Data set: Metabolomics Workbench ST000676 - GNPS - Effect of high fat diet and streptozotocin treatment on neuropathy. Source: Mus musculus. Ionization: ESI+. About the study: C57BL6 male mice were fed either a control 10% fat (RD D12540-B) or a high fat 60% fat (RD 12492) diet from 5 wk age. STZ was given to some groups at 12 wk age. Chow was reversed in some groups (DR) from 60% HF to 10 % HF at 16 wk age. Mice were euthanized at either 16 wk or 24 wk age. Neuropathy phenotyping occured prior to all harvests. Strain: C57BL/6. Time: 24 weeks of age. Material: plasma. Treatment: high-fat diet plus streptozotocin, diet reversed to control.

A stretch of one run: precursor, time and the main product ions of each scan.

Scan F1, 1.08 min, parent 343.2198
Peak m/z | 343.225 | 327.080 | 327.013 | 326.277 | 302.144 | 301.142 | 240.232 | 174.991 | 163.075 | 59.062
Abundance | 100 | 9 | 4 | 6 | 83 | 16 | 4 | 5 | 12 | 4

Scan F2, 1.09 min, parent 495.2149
Peak m/z | 495.214 | 477.318 | 312.264 | 185.076 | 184.073 | 124.999 | 105.110 | 104.107 | 86.096
Abundance | 58 | 34 | 4 | 29 | 100 | 5 | 4 | 14 | 3

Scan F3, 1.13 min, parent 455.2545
Peak m/z | 455.255 | 438.348 | 337.204 | 263.140 | 59.062
Abundance | 100 | 1 | 1 | 1 | 41

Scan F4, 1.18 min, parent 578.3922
Peak m/z | 578.396 | 520.342 | 502.330 | 184.073
Abundance | 17 | 100 | 4 | 35

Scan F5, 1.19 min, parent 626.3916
Peak m/z | 626.397 | 568.343 | 550.331 | 184.073
Abundance | 14 | 100 | 6 | 15

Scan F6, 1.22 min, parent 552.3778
Peak m/z | 552.376 | 494.325 | 476.316 | 184.072 | 104.107
Abundance | 15 | 100 | 7 | 12 | 2

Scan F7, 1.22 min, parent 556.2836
Peak m/z | 556.290 | 546.332 | 545.359 | 544.349 | 543.320 | 521.417 | 521.370 | 521.352 | 497.215 | 184.073
Abundance | 100 | 14 | 15 | 22 | 19 | 13 | 17 | 24 | 13 | 33

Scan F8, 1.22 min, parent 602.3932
Peak m/z | 602.395 | 544.341 | 526.329 | 184.073
Abundance | 15 | 100 | 6 | 15

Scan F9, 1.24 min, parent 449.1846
Peak m/z | 449.184 | 417.170 | 417.146 | 393.079 | 361.100 | 243.017 | 213.008 | 165.031 | 147.020 | 117.010
Abundance | 100 | 7 | 3 | 4 | 8 | 25 | 6 | 3 | 9 | 10

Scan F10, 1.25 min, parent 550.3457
Peak m/z | 550.343 | 542.323 | 533.261 | 507.249 | 491.277 | 483.252 | 399.184 | 361.273 | 119.085 | 104.106
Abundance | 100 | 6 | 10 | 5 | 17 | 2 | 2 | 3 | 3 | 2

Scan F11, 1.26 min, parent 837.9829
Peak m/z | 837.988 | 591.324 | 590.325 | 569.356 | 568.336 | 566.324 | 542.323 | 531.249 | 507.247 | 483.254
Abundance | 80 | 6 | 88 | 7 | 9 | 100 | 68 | 14 | 16 | 9

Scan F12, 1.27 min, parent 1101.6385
Peak m/z | 1101.635 | 1087.693 | 1087.654 | 582.296 | 568.340 | 566.320 | 558.300 | 542.320 | 523.218 | 499.225
Abundance | 100 | 1 | 1 | 12 | 1 | 1 | 10 | 1 | 1 | 1

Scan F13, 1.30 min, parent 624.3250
Peak m/z | 624.326 | 564.305 | 564.257 | 564.234 | 542.322 | 503.187 | 483.251 | 461.209 | 337.278 | 104.107
Abundance | 79 | 12 | 4 | 5 | 100 | 21 | 32 | 19 | 3 | 4

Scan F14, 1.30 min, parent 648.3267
Peak m/z | 648.330 | 590.328 | 588.310 | 586.239 | 566.321 | 542.332 | 520.338 | 507.250 | 485.206 | 104.108
Abundance | 100 | 3 | 10 | 3 | 97 | 2 | 4 | 38 | 23 | 4

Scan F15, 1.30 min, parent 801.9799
Peak m/z | 801.987 | 590.344 | 544.334 | 543.326 | 542.320 | 520.336 | 516.316 | 484.244 | 483.251 | 184.071
Abundance | 34 | 2 | 6 | 6 | 100 | 18 | 4 | 4 | 16 | 3

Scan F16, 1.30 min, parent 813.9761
Peak m/z | 813.983 | 567.325 | 566.320 | 544.341 | 543.313 | 542.322 | 520.348 | 507.252 | 483.252 | 104.107
Abundance | 49 | 5 | 52 | 13 | 6 | 100 | 7 | 15 | 14 | 3

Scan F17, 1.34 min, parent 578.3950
Peak m/z | 578.395 | 520.341 | 502.330 | 184.073 | 104.107
Abundance | 14 | 100 | 7 | 13 | 2

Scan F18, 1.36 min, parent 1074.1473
Peak m/z | 1074.147 | 1063.679 | 1062.664 | 1061.658 | 1039.682 | 566.322 | 544.339 | 543.326 | 542.321 | 520.339
Abundance | 100 | 11 | 27 | 33 | 4 | 10 | 7 | 9 | 26 | 10

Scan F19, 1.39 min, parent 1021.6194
Peak m/z | 1021.632 | 544.339 | 520.342 | 502.334 | 496.340
Abundance | 75 | 13 | 100 | 2 | 9

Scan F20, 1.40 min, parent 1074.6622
Peak m/z | 1074.659 | 1063.674 | 1062.665 | 1061.657 | 1039.680 | 1016.684 | 544.338 | 543.324 | 542.322 | 520.342
Abundance | 100 | 18 | 11 | 15 | 5 | 9 | 4 | 5 | 13 | 7

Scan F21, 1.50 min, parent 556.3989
Peak m/z | 539.418 | 498.346 | 497.343 | 371.228 | 327.201 | 185.076 | 184.072 | 177.111 | 133.085 | 89.060
Abundance | 16 | 82 | 14 | 100 | 5 | 4 | 10 | 14 | 23 | 10

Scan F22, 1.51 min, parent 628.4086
Peak m/z | 628.411 | 570.356 | 552.346 | 496.339 | 184.073
Abundance | 18 | 100 | 5 | 3 | 12

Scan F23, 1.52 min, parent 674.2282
Peak m/z | 674.230 | 657.334 | 616.178 | 614.344 | 614.184 | 592.340 | 557.162 | 534.291 | 533.260 | 511.215
Abundance | 26 | 6 | 63 | 5 | 100 | 15 | 5 | 7 | 6 | 5

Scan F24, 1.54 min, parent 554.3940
Peak m/z | 554.396 | 496.341 | 478.331 | 184.074 | 104.108
Abundance | 14 | 100 | 9 | 17 | 3

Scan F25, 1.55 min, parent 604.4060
Peak m/z | 604.407 | 546.357 | 528.348 | 184.073
Abundance | 15 | 100 | 6 | 11

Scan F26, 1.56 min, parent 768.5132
Peak m/z | 768.513 | 544.341 | 522.363 | 519.325 | 518.322 | 497.338 | 496.340 | 459.249 | 437.204 | 184.072
Abundance | 97 | 5 | 15 | 17 | 100 | 9 | 26 | 21 | 16 | 8

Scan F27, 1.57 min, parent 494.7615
Peak m/z | 478.316 | 477.368 | 477.231 | 476.308 | 476.265 | 435.172 | 413.279 | 229.002 | 184.073 | 60.079
Abundance | 6 | 6 | 31 | 18 | 6 | 6 | 17 | 34 | 100 | 4

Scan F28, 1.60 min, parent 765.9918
Peak m/z | 765.987 | 519.329 | 518.323 | 459.246
Abundance | 29 | 6 | 100 | 19

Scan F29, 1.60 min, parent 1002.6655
Peak m/z | 1002.660 | 992.679 | 991.676 | 518.317 | 496.338
Abundance | 100 | 9 | 60 | 7 | 13

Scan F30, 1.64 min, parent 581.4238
Peak m/z | 551.314 | 523.358 | 522.357 | 505.349 | 185.075 | 184.073 | 86.096
Abundance | 4 | 100 | 11 | 4 | 5 | 22 | 2

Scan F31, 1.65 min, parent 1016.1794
Peak m/z | 1016.169 | 1014.658 | 1013.650 | 992.679 | 991.674 | 520.326 | 519.325 | 518.323 | 497.346 | 496.338
Abundance | 100 | 23 | 33 | 21 | 24 | 5 | 7 | 9 | 5 | 11

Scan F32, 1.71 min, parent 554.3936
Peak m/z | 554.396 | 496.341 | 478.330 | 184.073 | 104.107
Abundance | 14 | 100 | 8 | 12 | 3

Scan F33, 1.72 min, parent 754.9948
Peak m/z | 754.990 | 522.360 | 519.326 | 518.323 | 497.344 | 496.343 | 478.344 | 459.248 | 184.072 | 104.107
Abundance | 16 | 6 | 7 | 100 | 3 | 70 | 4 | 11 | 6 | 3

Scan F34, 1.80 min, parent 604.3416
Peak m/z | 604.343 | 552.317 | 546.356 | 544.343 | 544.322 | 528.353 | 504.352 | 485.259 | 184.073 | 104.107
Abundance | 99 | 8 | 100 | 5 | 3 | 5 | 3 | 5 | 7 | 7

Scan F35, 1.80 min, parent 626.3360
Peak m/z | 626.344 | 566.320 | 544.339 | 485.264 | 463.220 | 104.108
Abundance | 85 | 15 | 100 | 37 | 25 | 3

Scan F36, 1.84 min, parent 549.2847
Peak m/z | 549.284 | 531.365 | 505.357 | 493.219 | 490.239 | 435.173 | 185.077 | 184.073 | 104.106 | 59.063
Abundance | 100 | 11 | 3 | 3 | 5 | 3 | 18 | 76 | 3 | 13

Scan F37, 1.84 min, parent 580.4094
Peak m/z | 580.410 | 522.357 | 504.347 | 184.073 | 104.107
Abundance | 13 | 100 | 9 | 11 | 3

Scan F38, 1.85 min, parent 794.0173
Peak m/z | 794.018 | 544.341 | 522.352 | 504.352 | 485.269 | 184.074 | 104.106
Abundance | 25 | 100 | 72 | 2 | 11 | 4 | 3

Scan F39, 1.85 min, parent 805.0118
Peak m/z | 805.014 | 545.345 | 544.340 | 485.264
Abundance | 30 | 5 | 100 | 20

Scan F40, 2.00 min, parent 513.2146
Peak m/z | 513.212 | 495.351 | 457.153 | 186.077 | 185.076 | 184.073 | 104.107
Abundance | 45 | 6 | 100 | 6 | 5 | 7 | 2

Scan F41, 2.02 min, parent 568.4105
Peak m/z | 568.410 | 510.357 | 492.347 | 184.073 | 104.107
Abundance | 14 | 100 | 8 | 11 | 3

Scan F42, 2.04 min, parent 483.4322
Peak m/z | 466.382 | 284.179 | 283.175 | 239.152 | 178.115 | 177.111 | 134.089 | 133.086 | 90.064 | 89.061
Abundance | 60 | 87 | 100 | 4 | 8 | 13 | 10 | 28 | 4 | 20

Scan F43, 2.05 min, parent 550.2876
Peak m/z | 533.284 | 532.368 | 491.243 | 399.212 | 398.204 | 264.131 | 184.075 | 133.065 | 120.089 | 119.086
Abundance | 100 | 3 | 5 | 5 | 3 | 4 | 5 | 3 | 7 | 16

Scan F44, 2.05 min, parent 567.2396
Peak m/z | 567.239 | 549.299 | 526.250 | 526.216 | 525.233 | 509.399 | 509.381 | 509.352 | 447.279 | 59.063
Abundance | 100 | 1 | 5 | 2 | 2 | 2 | 8 | 3 | 4 | 11

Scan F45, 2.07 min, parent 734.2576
Peak m/z | 734.247 | 674.232 | 630.315 | 616.180
Abundance | 13 | 25 | 3 | 100

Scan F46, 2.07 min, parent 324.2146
Peak m/z | 307.269 | 289.252 | 279.158 | 271.236 | 205.088 | 191.180 | 149.134 | 149.026 | 135.116 | 121.100
Abundance | 5 | 60 | 16 | 6 | 5 | 100 | 3 | 10 | 7 | 6

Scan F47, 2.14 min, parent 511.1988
Peak m/z | 511.201 | 493.351 | 455.139 | 328.299 | 185.076 | 184.073 | 125.000 | 105.111 | 104.106
Abundance | 100 | 9 | 40 | 1 | 4 | 17 | 1 | 1 | 4

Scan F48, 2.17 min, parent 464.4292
Peak m/z | 464.430 | 447.324 | 446.326 | 446.303 | 390.268 | 310.310 | 292.301 | 282.064 | 171.138 | 88.113
Abundance | 100 | 7 | 6 | 22 | 8 | 28 | 38 | 6 | 77 | 64

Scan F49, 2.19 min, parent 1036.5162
Peak m/z | 1036.515 | 548.302 | 547.270 | 531.276 | 411.179 | 397.202 | 307.118 | 119.085
Abundance | 39 | 50 | 2 | 100 | 4 | 7 | 2 | 3

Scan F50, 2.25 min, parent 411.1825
Peak m/z | 411.180 | 393.159 | 370.214 | 370.185 | 353.240 | 351.226 | 310.175 | 215.107 | 150.029 | 133.065
Abundance | 100 | 5 | 6 | 6 | 6 | 87 | 66 | 4 | 4 | 54

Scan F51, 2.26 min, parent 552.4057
Peak m/z | 552.410 | 535.289 | 511.197 | 496.342 | 478.329 | 455.135 | 296.200 | 295.195 | 184.073
Abundance | 62 | 12 | 100 | 36 | 4 | 30 | 10 | 9 | 11

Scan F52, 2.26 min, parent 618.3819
Peak m/z | 618.379 | 577.416 | 559.173 | 558.447 | 558.179 | 531.275 | 88.112
Abundance | 100 | 1 | 3 | 2 | 1 | 2 | 21

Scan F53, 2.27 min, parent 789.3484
Peak m/z | 789.352 | 729.353 | 729.331 | 669.368 | 546.355 | 511.231 | 511.202 | 455.149 | 455.125 | 301.138
Abundance | 67 | 9 | 5 | 8 | 15 | 11 | 100 | 7 | 6 | 24

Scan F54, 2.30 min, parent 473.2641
Peak m/z | 473.267 | 432.160 | 417.154 | 413.275 | 411.185 | 378.927 | 377.205 | 353.150 | 59.063
Abundance | 100 | 1 | 2 | 2 | 1 | 1 | 1 | 1 | 15

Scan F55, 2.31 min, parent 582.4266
Peak m/z | 582.427 | 524.374 | 506.363 | 184.073
Abundance | 15 | 100 | 8 | 13

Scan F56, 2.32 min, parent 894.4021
Peak m/z | 894.404 | 656.171 | 638.162 | 616.180 | 594.172 | 521.138
Abundance | 100 | 11 | 66 | 4 | 8 | 3

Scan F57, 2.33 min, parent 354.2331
Peak m/z | 354.233 | 337.300 | 337.189 | 336.216 | 313.205 | 295.196
Abundance | 34 | 2 | 3 | 6 | 6 | 100

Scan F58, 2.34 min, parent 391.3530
Peak m/z | 391.348 | 356.286 | 279.162 | 261.146 | 167.034 | 149.023 | 121.026 | 113.131 | 71.088 | 59.061
Abundance | 18 | 3 | 12 | 4 | 12 | 100 | 4 | 3 | 3 | 8

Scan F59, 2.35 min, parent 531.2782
Peak m/z | 531.279 | 472.312 | 471.314 | 411.181 | 397.202 | 307.118 | 263.128 | 235.150 | 133.064 | 119.085
Abundance | 100 | 21 | 3 | 6 | 9 | 4 | 6 | 3 | 9 | 41

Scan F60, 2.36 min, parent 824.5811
Peak m/z | 824.578 | 568.338 | 546.355 | 487.281 | 465.232
Abundance | 100 | 8 | 63 | 9 | 18

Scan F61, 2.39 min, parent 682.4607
Peak m/z | 682.460 | 622.337 | 562.318 | 554.839 | 554.338 | 546.355 | 543.350 | 524.367 | 506.296 | 104.108
Abundance | 15 | 100 | 7 | 3 | 27 | 4 | 7 | 2 | 4 | 4

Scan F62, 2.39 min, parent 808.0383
Peak m/z | 808.036 | 547.353 | 546.355 | 487.280
Abundance | 32 | 4 | 100 | 17

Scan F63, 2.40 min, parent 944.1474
Peak m/z | 944.141 | 901.477 | 840.532 | 840.419 | 816.526 | 816.024 | 547.370 | 546.380 | 546.357 | 104.107
Abundance | 100 | 4 | 4 | 6 | 4 | 18 | 4 | 7 | 33 | 7

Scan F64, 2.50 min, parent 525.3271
Peak m/z | 523.703 | 507.366 | 448.293 | 342.309 | 185.076 | 184.073 | 124.999 | 105.110 | 104.107 | 86.097
Abundance | 8 | 87 | 4 | 10 | 38 | 100 | 6 | 9 | 28 | 5

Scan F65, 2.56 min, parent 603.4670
Peak m/z | 603.466 | 542.217 | 348.280 | 339.212 | 324.228 | 321.210 | 320.195 | 59.064
Abundance | 100 | 7 | 2 | 3 | 4 | 95 | 2 | 4

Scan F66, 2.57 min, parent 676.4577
Peak m/z | 676.458 | 616.179 | 557.166 | 184.073
Abundance | 43 | 100 | 2 | 8

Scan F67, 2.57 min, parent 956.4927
Peak m/z | 956.506 | 896.552 | 896.322 | 678.269 | 677.276 | 674.249 | 674.223 | 654.332 | 637.303 | 616.179
Abundance | 69 | 7 | 4 | 11 | 7 | 15 | 23 | 9 | 11 | 100

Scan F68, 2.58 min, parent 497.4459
Peak m/z | 480.396 | 284.178 | 283.176 | 239.149 | 184.072 | 178.114 | 177.112 | 134.092 | 133.085 | 89.060
Abundance | 57 | 79 | 100 | 6 | 12 | 5 | 17 | 9 | 26 | 20

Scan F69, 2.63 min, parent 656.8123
Peak m/z | 656.810 | 654.336 | 640.315 | 639.314 | 637.308 | 583.251 | 582.248 | 581.244 | 527.188 | 525.184
Abundance | 34 | 15 | 21 | 100 | 86 | 38 | 9 | 27 | 8 | 6

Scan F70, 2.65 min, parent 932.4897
Peak m/z | 932.491 | 654.335 | 637.307 | 581.243 | 279.159
Abundance | 14 | 50 | 100 | 10 | 2

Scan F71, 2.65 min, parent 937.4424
Peak m/z | 937.443 | 659.290 | 637.302 | 583.383 | 301.141
Abundance | 97 | 100 | 3 | 2 | 41

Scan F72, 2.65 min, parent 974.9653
Peak m/z | 974.964 | 966.449 | 660.292 | 659.289 | 655.336 | 654.336 | 639.313 | 638.311 | 637.308 | 581.238
Abundance | 92 | 5 | 7 | 70 | 3 | 25 | 4 | 17 | 100 | 9

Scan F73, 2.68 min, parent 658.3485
Peak m/z | 658.340 | 641.318 | 640.304 | 639.314 | 638.310 | 637.305 | 617.184 | 585.254 | 584.252 | 529.189
Abundance | 38 | 100 | 4 | 11 | 11 | 6 | 16 | 23 | 11 | 3

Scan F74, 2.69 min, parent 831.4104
Peak m/z | 831.403 | 659.287 | 637.316 | 553.258
Abundance | 24 | 12 | 2 | 100

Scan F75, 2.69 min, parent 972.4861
Peak m/z | 972.487 | 655.338 | 654.334 | 638.313 | 637.307 | 581.245
Abundance | 34 | 5 | 49 | 15 | 100 | 15

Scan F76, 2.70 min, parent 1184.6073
Peak m/z | 1184.608 | 654.334 | 637.308 | 548.303 | 531.276 | 411.179 | 397.201 | 119.086
Abundance | 47 | 4 | 9 | 14 | 100 | 3 | 6 | 2

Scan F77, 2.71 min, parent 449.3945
Peak m/z | 449.394 | 432.877 | 393.077 | 391.214 | 389.356 | 367.237 | 347.219 | 103.131 | 102.126 | 59.062
Abundance | 100 | 3 | 5 | 5 | 3 | 2 | 2 | 2 | 5 | 30

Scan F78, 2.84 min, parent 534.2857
Peak m/z | 534.284 | 517.338 | 517.281 | 475.308 | 310.130 | 265.137 | 264.132 | 135.067 | 120.091 | 119.085
Abundance | 100 | 4 | 10 | 6 | 4 | 6 | 3 | 5 | 14 | 16

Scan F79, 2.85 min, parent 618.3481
Peak m/z | 560.369 | 559.174 | 558.171 | 531.277 | 501.300 | 400.197 | 397.207 | 119.085 | 88.112 | 88.078
Abundance | 5 | 13 | 3 | 26 | 4 | 2 | 3 | 4 | 100 | 7

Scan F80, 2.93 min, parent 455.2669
Peak m/z | 455.271 | 414.274 | 413.262 | 397.316 | 395.252 | 335.228 | 321.211 | 305.193 | 302.131 | 177.137
Abundance | 100 | 40 | 7 | 6 | 28 | 7 | 98 | 18 | 4 | 7

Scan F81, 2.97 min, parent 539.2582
Peak m/z | 539.258 | 521.384 | 483.197 | 253.124 | 231.077 | 184.072 | 175.014 | 159.079 | 131.084 | 107.050
Abundance | 100 | 2 | 12 | 3 | 5 | 4 | 6 | 21 | 2 | 3

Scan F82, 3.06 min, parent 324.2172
Peak m/z | 324.222 | 307.272 | 307.229 | 306.210 | 289.237 | 279.161 | 279.094 | 205.088 | 149.021 | 113.063
Abundance | 100 | 18 | 8 | 6 | 6 | 60 | 11 | 30 | 65 | 7

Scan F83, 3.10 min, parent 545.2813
Peak m/z | 545.281 | 435.170 | 379.108 | 229.002 | 183.040 | 165.032
Abundance | 51 | 100 | 8 | 31 | 11 | 3

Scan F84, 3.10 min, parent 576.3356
Peak m/z | 576.339 | 531.275 | 397.205 | 281.163 | 279.160 | 263.120 | 206.089 | 205.085 | 149.024 | 119.085
Abundance | 100 | 99 | 12 | 6 | 9 | 6 | 7 | 7 | 7 | 24

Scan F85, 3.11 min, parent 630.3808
Peak m/z | 630.383 | 613.330 | 570.174 | 531.273 | 411.178 | 397.199 | 307.127 | 263.127 | 119.083 | 100.111
Abundance | 100 | 6 | 4 | 45 | 5 | 5 | 4 | 4 | 6 | 13

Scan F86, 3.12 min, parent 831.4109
Peak m/z | 831.415 | 553.256 | 301.144
Abundance | 31 | 100 | 13

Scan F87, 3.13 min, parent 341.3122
Peak m/z | 341.313 | 323.233 | 301.141 | 296.299 | 239.242 | 229.038 | 182.075 | 165.072 | 85.067 | 59.062
Abundance | 87 | 50 | 100 | 10 | 13 | 17 | 12 | 7 | 23 | 85

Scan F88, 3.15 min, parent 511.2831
Peak m/z | 511.279 | 494.303 | 494.244 | 476.220 | 429.250 | 325.214 | 301.147 | 233.082 | 142.937 | 59.063
Abundance | 100 | 7 | 13 | 9 | 26 | 16 | 10 | 15 | 37 | 11

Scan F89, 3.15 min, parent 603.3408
Peak m/z | 603.341 | 586.346 | 585.424 | 541.269 | 541.238 | 499.168 | 481.222 | 451.204 | 325.175 | 325.152
Abundance | 100 | 4 | 5 | 4 | 5 | 4 | 10 | 5 | 5 | 7

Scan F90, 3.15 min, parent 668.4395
Peak m/z | 668.443 | 651.323 | 651.289 | 622.177 | 595.252 | 324.226 | 323.222 | 310.219 | 309.209 | 59.062
Abundance | 100 | 5 | 4 | 3 | 6 | 3 | 3 | 2 | 3 | 6

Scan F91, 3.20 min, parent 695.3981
Peak m/z | 635.494 | 580.541 | 351.308 | 59.062
Abundance | 4 | 28 | 100 | 3

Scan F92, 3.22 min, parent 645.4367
Peak m/z | 645.437 | 585.408 | 367.280 | 361.141 | 301.140 | 301.074
Abundance | 36 | 4 | 10 | 3 | 100 | 4

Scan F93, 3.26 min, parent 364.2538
Peak m/z | 364.254 | 347.307 | 346.304 | 341.235 | 329.295 | 328.294 | 327.291 | 323.226 | 255.257 | 254.255
Abundance | 7 | 50 | 4 | 6 | 81 | 5 | 6 | 100 | 11 | 5

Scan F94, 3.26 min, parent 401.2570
Peak m/z | 383.337 | 383.309 | 383.255 | 383.240 | 383.216 | 360.216 | 343.188 | 323.227 | 184.077 | 59.064
Abundance | 7 | 7 | 3 | 25 | 7 | 6 | 11 | 100 | 5 | 10

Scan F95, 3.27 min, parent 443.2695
Peak m/z | 443.264 | 383.249 | 341.250 | 327.231 | 324.234 | 323.226 | 309.210
Abundance | 100 | 29 | 2 | 1 | 2 | 65 | 55

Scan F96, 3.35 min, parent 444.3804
Peak m/z | 444.378 | 427.376 | 384.250 | 324.228 | 323.227 | 315.254 | 310.214 | 185.116 | 59.062
Abundance | 100 | 4 | 2 | 5 | 1 | 1 | 2 | 3 | 40

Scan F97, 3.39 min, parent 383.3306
Peak m/z | 383.332 | 341.255 | 323.227 | 301.142 | 81.072
Abundance | 100 | 1 | 14 | 43 | 1

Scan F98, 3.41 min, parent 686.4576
Peak m/z | 686.464 | 408.314 | 391.285 | 279.159 | 261.146 | 205.085 | 167.033 | 149.022
Abundance | 14 | 5 | 100 | 35 | 3 | 8 | 8 | 30

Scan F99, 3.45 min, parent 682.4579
Peak m/z | 665.350 | 637.341 | 622.188 | 609.278 | 600.407 | 600.392 | 531.278 | 397.203 | 119.085 | 59.063
Abundance | 71 | 100 | 10 | 9 | 10 | 10 | 31 | 11 | 10 | 47

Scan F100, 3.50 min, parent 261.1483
Peak m/z | 244.131 | 160.037 | 160.001 | 159.992 | 159.032 | 140.010 | 139.997 | 99.979 | 98.974
Abundance | 45 | 5 | 21 | 16 | 31 | 29 | 24 | 25 | 100

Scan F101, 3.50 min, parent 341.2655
Peak m/z | 341.269 | 323.221 | 267.266 | 229.144 | 229.046 | 228.080 | 215.034 | 117.018 | 99.008 | 71.091
Abundance | 100 | 15 | 64 | 31 | 11 | 14 | 14 | 81 | 79 | 12

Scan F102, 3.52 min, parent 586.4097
Peak m/z | 586.414 | 569.387 | 289.256 | 287.235 | 281.136 | 273.260 | 135.080 | 119.086 | 85.099
Abundance | 53 | 100 | 4 | 2 | 2 | 7 | 4 | 13 | 2

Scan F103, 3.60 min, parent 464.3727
Peak m/z | 464.378 | 447.116 | 446.368 | 429.368 | 429.088 | 404.370 | 341.022 | 338.351 | 223.062 | 74.097
Abundance | 100 | 4 | 4 | 3 | 17 | 4 | 8 | 3 | 3 | 48

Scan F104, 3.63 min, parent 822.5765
Peak m/z | 822.575 | 629.519 | 432.243 | 415.212 | 389.268 | 371.257 | 353.249 | 325.254 | 271.205 | 184.071
Abundance | 100 | 9 | 5 | 3 | 28 | 30 | 21 | 3 | 3 | 3

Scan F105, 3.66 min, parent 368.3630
Peak m/z | 368.364 | 351.231 | 323.312 | 266.981 | 236.026 | 102.091 | 90.117 | 89.117 | 88.113 | 59.063
Abundance | 100 | 7 | 4 | 8 | 4 | 5 | 8 | 35 | 75 | 64

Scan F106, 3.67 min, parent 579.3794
Peak m/z | 579.382 | 301.141
Abundance | 14 | 100

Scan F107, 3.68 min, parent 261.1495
Peak m/z | 244.150 | 220.056 | 208.167 | 201.058 | 160.042 | 159.999 | 158.998 | 141.001 | 99.976 | 98.974
Abundance | 55 | 65 | 76 | 50 | 100 | 61 | 50 | 42 | 83 | 98

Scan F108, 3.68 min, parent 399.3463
Peak m/z | 399.352 | 381.313 | 380.942 | 317.118 | 298.307 | 256.964 | 191.178 | 175.017 | 102.130 | 88.112
Abundance | 54 | 59 | 14 | 30 | 100 | 11 | 12 | 26 | 44 | 29

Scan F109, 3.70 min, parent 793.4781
Peak m/z | 793.480 | 759.469 | 646.313 | 524.275 | 484.212 | 468.216 | 322.102 | 304.093 | 219.174 | 163.110
Abundance | 100 | 18 | 7 | 15 | 8 | 7 | 13 | 12 | 61 | 6

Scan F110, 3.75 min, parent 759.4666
Peak m/z | 759.474 | 742.450 | 686.392 | 630.318 | 524.278 | 468.219 | 266.979 | 219.174 | 217.158 | 184.072
Abundance | 100 | 7 | 4 | 6 | 26 | 7 | 7 | 28 | 5 | 4

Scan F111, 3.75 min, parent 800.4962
Peak m/z | 800.503 | 783.485 | 393.291 | 392.289 | 391.285 | 280.162 | 184.074 | 167.036 | 149.022 | 59.062
Abundance | 100 | 3 | 27 | 44 | 31 | 3 | 2 | 4 | 11 | 3

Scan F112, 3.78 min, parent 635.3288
Peak m/z | 635.328 | 618.181 | 579.265 | 523.205 | 467.139 | 361.093 | 279.113 | 271.205 | 219.174 | 163.112
Abundance | 100 | 2 | 20 | 14 | 7 | 3 | 1 | 2 | 3 | 2

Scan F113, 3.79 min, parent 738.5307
Peak m/z | 720.542 | 697.254 | 651.371 | 498.294 | 480.279 | 462.269 | 355.266 | 348.322 | 337.255 | 88.112
Abundance | 5 | 5 | 8 | 56 | 100 | 35 | 9 | 7 | 8 | 7

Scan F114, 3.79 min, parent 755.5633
Peak m/z | 755.564 | 738.535 | 720.524 | 498.290 | 480.281 | 462.268 | 355.265 | 337.254 | 126.021
Abundance | 53 | 42 | 2 | 53 | 100 | 27 | 5 | 6 | 4

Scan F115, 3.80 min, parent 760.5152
Peak m/z | 760.513 | 742.505 | 631.315 | 520.271 | 519.200 | 502.259 | 484.249 | 267.977 | 266.982 | 148.002
Abundance | 100 | 3 | 1 | 13 | 2 | 16 | 2 | 1 | 2 | 3

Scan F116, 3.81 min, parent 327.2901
Peak m/z | 310.310 | 309.278 | 286.171 | 251.046 | 250.999 | 233.041 | 215.022 | 174.990 | 152.062 | 98.984
Abundance | 40 | 52 | 22 | 20 | 75 | 20 | 49 | 63 | 29 | 100

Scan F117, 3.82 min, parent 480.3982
Peak m/z | 480.397 | 463.370 | 462.263 | 445.370 | 427.358 | 167.991 | 167.070 | 126.022 | 89.115 | 88.112
Abundance | 100 | 6 | 23 | 55 | 23 | 13 | 18 | 5 | 26 | 80

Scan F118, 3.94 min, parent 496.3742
Peak m/z | 496.369 | 479.384 | 478.370 | 461.365 | 453.334 | 435.325 | 419.353 | 414.271 | 184.074 | 104.106
Abundance | 100 | 2 | 14 | 11 | 10 | 2 | 9 | 40 | 9 | 2
